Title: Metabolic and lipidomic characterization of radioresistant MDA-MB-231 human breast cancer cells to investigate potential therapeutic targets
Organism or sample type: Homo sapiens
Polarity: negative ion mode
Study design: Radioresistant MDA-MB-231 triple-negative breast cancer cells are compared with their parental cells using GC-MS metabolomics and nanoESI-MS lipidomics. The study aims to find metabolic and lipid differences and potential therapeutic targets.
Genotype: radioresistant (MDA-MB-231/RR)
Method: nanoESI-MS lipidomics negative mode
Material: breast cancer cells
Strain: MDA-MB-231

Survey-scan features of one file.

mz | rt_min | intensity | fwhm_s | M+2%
642.2 | 1.07 | 3.1e3 | 9 | -
582.3 | 1.07 | 5.7e3 | 6 | -
719.6 | 1.07 | 5.0e3 | 2 | -
576.2 | 1.07 | 4.6e3 | 8 | -
552.0 | 1.07 | 4.5e3 | 2 | -
631.8 | 1.07 | 4.4e3 | 7 | -
606.2 | 1.07 | 3.9e3 | 8 | -
834.1 | 1.07 | 3.3e3 | 4 | -
593.1 | 1.07 | 3.2e3 | 10 | -
1037.4 | 1.07 | 2.7e3 | 6 | -
568.2 | 1.07 | 6.1e3 | 6 | -
540.1 | 1.07 | 3.7e3 | 11 | -
626.2 | 1.07 | 3.3e3 | 6 | -
1036.9 | 1.07 | 2.7e3 | 4 | -
634.0 | 1.07 | 2.7e3 | 3 | -
611.2 | 1.07 | 6.3e3 | 12 | -
775.6 | 1.07 | 4.4e3 | 5 | -
745.6 | 1.07 | 3.6e3 | 5 | -
1064.1 | 1.07 | 3.0e3 | 3 | -
1089.6 | 1.07 | 2.8e3 | 3 | -
789.7 | 1.07 | 5.9e3 | 1 | -
758.1 | 1.07 | 4.4e3 | 5 | -
540.0 | 1.07 | 3.6e3 | 10 | -
716.5 | 1.07 | 3.6e3 | 6 | -
1086.4 | 1.07 | 3.0e3 | 5 | -
1060.7 | 1.07 | 2.9e3 | 12 | -
806.7 | 1.08 | 4.1e3 | 6 | -
634.6 | 1.08 | 3.0e3 | 2 | -
747.0 | 1.08 | 2.8e3 | 3 | -
751.6 | 1.08 | 2.8e3 | 7 | -
607.1 | 1.08 | 6.0e3 | 8 | -
509.0 | 1.08 | 4.7e3 | 14 | -
590.4 | 1.08 | 4.4e3 | 2 | -
863.8 | 1.08 | 4.1e3 | 1 | -
774.5 | 1.08 | 3.9e3 | 8 | -
783.7 | 1.08 | 3.0e3 | 2 | -
1064.0 | 1.08 | 3.0e3 | 9 | -
605.8 | 1.08 | 2.8e3 | 7 | -
1072.1 | 1.08 | 2.8e3 | 3 | -
1042.5 | 1.08 | 2.7e3 | 4 | -
